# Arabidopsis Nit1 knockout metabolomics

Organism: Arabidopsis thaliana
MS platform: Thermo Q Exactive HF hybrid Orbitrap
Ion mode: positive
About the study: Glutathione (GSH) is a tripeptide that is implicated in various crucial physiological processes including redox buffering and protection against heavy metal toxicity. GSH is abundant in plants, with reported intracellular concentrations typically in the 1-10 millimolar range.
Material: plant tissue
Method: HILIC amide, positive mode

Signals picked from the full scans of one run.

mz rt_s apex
342.213 159 5.9e5
123.941 159 5.6e5
288.144 160 3.1e6
130.065 161 3.0e6
161.063 161 1.4e6
170.081 161 1.1e6
176.147 161 1.0e6
247.108 162 4.7e6
178.090 162 4.2e6
207.077 162 3.4e6
254.160 162 3.3e6
205.123 162 9.3e5
237.133 162 9.2e5
189.058 162 7.4e5
162.055 162 6.0e5
222.076 162 5.2e5
83.060 162 1.4e6
132.102 162 1.3e6
128.053 163 3.4e6
196.064 163 2.1e6
223.133 163 1.6e6
103.058 163 1.3e6
370.122 163 1.3e6
181.086 163 6.4e5
239.128 163 6.2e5
114.055 163 5.8e5
442.171 163 5.4e5
322.077 163 3.3e6
245.096 163 6.5e5
278.124 163 6.4e5
146.154 163 5.9e5
200.059 163 5.8e5
227.091 163 5.4e5
352.151 164 3.3e6
341.171 164 9.1e5
266.160 164 8.0e5
173.071 164 6.5e5
207.138 165 3.6e6
80.134 165 1.9e6
214.080 165 6.5e5
214.102 166 5.8e5
118.065 167 2.0e6
116.107 167 5.7e5
102.128 167 2.1e6
387.202 168 2.1e6
274.092 168 1.2e6
192.051 168 1.1e6
245.066 168 6.9e5
171.149 168 5.7e5
508.154 169 4.0e6
362.145 169 2.1e6
156.138 169 2.1e6
111.092 169 2.0e6
118.123 169 1.9e6
183.065 169 1.7e6
113.107 169 1.3e6
139.915 169 1.3e6
145.080 169 6.6e5
118.123 170 3.1e6
478.144 170 3.1e6
418.208 170 2.7e6
111.092 170 2.7e6
280.103 170 1.7e6
354.068 170 1.3e6
114.128 170 1.2e6
160.076 170 8.2e5
84.045 170 7.3e5
221.117 170 5.1e5
298.186 171 3.5e6
401.138 171 2.5e6
398.138 171 2.3e6
281.160 171 1.7e6
119.107 171 1.2e6
219.059 171 7.8e5
384.112 171 6.0e5
74.097 173 1.4e6
260.062 173 1.1e6
388.200 173 6.2e5
189.048 174 2.4e6
142.098 174 1.4e6
351.101 174 1.0e6
225.055 176 6.2e5
106.050 176 5.5e5
225.012 176 5.3e5
409.111 176 4.6e6
364.088 176 3.7e6
147.044 176 3.4e6
376.197 176 2.6e6
426.088 176 2.6e6
219.113 176 1.8e6
795.232 176 1.7e6
347.061 176 1.5e6
433.190 176 8.6e5
190.108 176 7.0e5
225.052 176 6.4e5
310.150 176 5.5e5
200.092 176 5.2e5
225.086 176 2.2e6
225.096 176 8.2e5
225.136 176 7.4e5
811.206 176 5.7e5
130.086 177 1.3e6
130.050 177 3.2e6
386.121 178 4.7e6
432.187 178 4.6e6
119.049 178 2.3e6
91.054 178 2.2e6
388.133 178 2.1e6
192.042 178 1.2e6
180.087 178 1.1e6
366.213 178 9.5e5
97.029 178 9.1e5
410.114 178 8.6e5
224.151 178 8.0e5
226.006 178 7.7e5
224.068 178 7.5e5
242.103 178 7.5e5
101.037 178 7.1e5
179.070 178 7.1e5
235.097 178 7.0e5
221.007 178 6.1e5
229.258 178 6.0e5
210.053 178 5.2e5
147.044 179 4.4e6
124.087 179 1.6e6
568.239 179 1.4e6
380.104 179 1.2e6
92.037 179 1.1e6
427.083 179 8.2e5
790.276 179 7.6e5
304.212 179 6.6e5
193.050 179 5.7e5
214.078 180 8.7e5
216.096 180 5.1e5
417.133 180 1.0e6
400.107 181 2.0e6
214.101 181 5.9e5
158.027 182 3.8e6
124.087 182 1.6e6
130.050 182 3.5e6
598.250 182 1.4e6
214.102 182 5.5e5
145.080 182 4.0e6
88.076 182 2.9e6
137.060 182 6.4e5
60.081 183 4.7e6
141.041 183 1.0e6
148.098 183 6.3e5
296.171 183 6.2e5
370.096 183 2.7e6
343.088 183 2.0e6
289.056 183 1.5e6
175.076 183 1.2e6
341.139 183 8.4e5
95.086 184 4.0e6
97.076 184 1.6e6
204.113 184 1.1e6
225.149 185 4.8e6
130.050 185 3.7e6
135.117 185 3.4e6
149.096 185 2.8e6
189.128 185 2.3e6
163.112 185 2.3e6
161.133 185 2.2e6
343.133 185 2.2e6
129.102 185 2.1e6
118.123 185 1.8e6
130.065 185 1.3e6
123.080 185 1.3e6
425.157 185 1.2e6
344.100 185 1.2e6
432.259 185 1.2e6
119.086 185 1.2e6
195.065 185 9.8e5
350.094 185 9.0e5
563.224 185 8.4e5
192.069 185 7.6e5
145.052 185 7.5e5
563.296 185 7.2e5
123.941 185 6.4e5
371.099 185 5.6e5
336.108 185 5.4e5
151.075 185 5.3e5
359.131 185 1.4e6
179.143 185 9.3e5
131.053 185 9.3e5
165.127 185 7.6e5
445.255 185 7.4e5
121.101 185 6.1e5
104.399 186 3.1e6
112.157 186 1.1e6
103.815 187 3.2e6
104.400 187 2.3e6
60.081 187 2.2e6
102.820 187 2.1e6
105.418 187 1.8e6
279.259 187 1.5e6
92.037 187 1.2e6
416.433 187 4.4e6
102.822 187 3.3e6
105.416 187 3.0e6
103.220 187 7.3e5
343.108 188 2.5e6
119.053 188 2.2e6
445.255 188 1.2e6
227.080 188 9.7e5
240.866 188 8.4e5
130.065 188 5.5e5
309.870 188 5.1e5
351.101 189 1.5e6
344.100 189 1.2e6
131.053 189 8.3e5
74.097 189 6.5e5
97.076 189 5.5e5
141.001 190 2.0e6
102.103 190 8.6e5
214.102 190 8.0e5
236.074 190 6.5e5
158.027 190 4.3e6
133.080 190 7.8e5
214.080 191 5.7e5
175.060 191 3.4e6
120.084 191 3.2e6
350.093 191 1.2e6
131.053 191 5.6e5
86.097 192 1.9e6
210.097 192 6.8e5
242.087 193 1.1e6
224.077 193 7.7e5
268.264 193 2.9e6
133.076 193 1.1e6
123.941 193 8.3e5
373.128 193 7.3e5
189.058 193 6.0e5
129.102 194 3.7e6
88.076 194 2.8e6
241.144 194 1.1e6
223.133 194 1.1e6
354.068 194 6.2e5
208.137 194 5.6e5
106.050 194 5.5e5
130.050 194 4.5e6
92.037 195 1.3e6
219.124 195 9.4e5
222.043 195 8.9e5
88.076 196 2.8e6
151.043 197 4.0e6
133.032 197 3.2e6
196.064 197 2.2e6
174.103 197 2.2e6
289.056 197 2.2e6
418.208 197 1.9e6
83.060 197 1.8e6
196.097 197 1.5e6
366.213 197 8.5e5
165.128 197 8.3e5
193.086 197 6.1e5
141.913 197 5.2e5
286.274 198 1.8e6
176.038 198 8.0e5
90.055 198 6.0e5
163.076 198 5.2e5
88.076 199 2.9e6
202.108 199 1.9e6
282.155 200 3.0e6
347.061 200 2.8e6
406.161 200 1.3e6
103.075 200 1.3e6
184.097 200 7.9e5
225.089 201 1.7e6
180.087 201 8.8e5
207.077 201 8.0e5
433.190 201 7.7e5
410.114 201 6.0e5
242.103 201 5.3e5
118.065 202 2.2e6
795.232 202 7.2e5
133.032 203 4.5e6
119.049 203 1.4e6
267.145 203 8.5e5
192.042 203 7.1e5
97.029 203 6.4e5
179.070 203 5.5e5
85.029 203 5.3e5
175.039 203 4.1e6
432.187 203 3.2e6
386.121 203 2.9e6
409.111 203 2.6e6
128.082 203 2.5e6
86.060 203 2.2e6
91.054 203 1.3e6
174.076 203 1.0e6
184.145 203 7.3e5
139.076 203 5.9e5
193.050 203 5.6e5
77.039 204 5.8e5
209.154 205 8.2e5
149.096 205 2.0e6
161.133 205 1.8e6
148.061 205 1.6e6
113.060 205 6.5e5
163.112 206 2.0e6
445.255 206 1.8e6
95.086 206 3.0e6
135.117 206 2.8e6
425.158 206 1.6e6
432.259 206 1.2e6
104.071 206 1.1e6
123.081 206 1.0e6
508.154 206 9.2e5
119.086 206 9.0e5
164.092 206 5.8e5
104.071 207 2.0e6
179.143 207 7.7e5
359.131 208 1.5e6
214.102 208 6.6e5
189.114 209 9.5e5
225.149 210 3.9e6
189.128 210 2.4e6
268.139 210 1.5e6
783.573 210 1.3e6
92.037 210 1.2e6
241.144 210 1.1e6
508.218 210 8.4e5
478.144 210 8.1e5
155.143 210 7.8e5
568.240 210 6.4e5
358.150 210 6.3e5
344.134 210 6.1e5
321.145 210 5.7e5
341.139 210 5.5e5
305.150 210 5.2e5
156.113 210 2.9e6
84.045 210 1.0e6
106.050 210 6.2e5
123.117 211 5.2e5
539.232 211 1.3e6
175.076 211 8.8e5
137.060 211 5.8e5
538.229 213 4.7e6
147.065 214 7.2e5
139.915 214 4.4e6
240.866 214 2.0e6
378.176 214 1.3e6
84.045 214 1.1e6
120.045 214 9.0e5
274.092 214 8.6e5
192.050 214 8.5e5
341.818 214 8.3e5
103.075 214 6.4e5
141.913 214 6.3e5
156.113 215 4.8e6
782.569 215 3.1e6
88.076 215 2.9e6
781.558 215 2.5e6
325.844 215 8.4e5
224.893 215 6.9e5
598.250 215 6.9e5
111.092 215 5.4e5
210.061 216 5.7e5
131.053 217 3.2e6
162.055 217 2.9e6
296.098 217 2.7e6
118.065 217 2.1e6
160.076 217 2.0e6
159.044 217 1.2e6
103.058 217 1.0e6
209.118 217 6.8e5
302.124 217 6.6e5
109.101 217 5.9e5
324.111 217 3.2e6
573.488 217 3.0e6
211.133 217 2.9e6
762.528 217 2.4e6
171.138 217 1.8e6
743.487 217 1.5e6
575.504 217 1.5e6
764.544 217 1.2e6
856.523 217 9.3e5
130.065 217 9.2e5
135.117 217 8.2e5
745.502 217 6.7e5
114.055 217 6.2e5
577.520 217 5.8e5
227.128 217 5.6e5
145.050 217 5.3e5
834.540 217 3.0e6
368.228 218 8.4e5
778.539 218 2.7e6
758.570 218 2.4e6
61.040 218 1.2e6
84.045 219 9.6e5
163.133 221 2.1e6
130.159 223 1.5e6
104.107 223 5.5e5
130.050 224 1.4e6
88.076 225 3.3e6
163.133 225 2.5e6
118.065 225 1.9e6
130.159 225 1.7e6
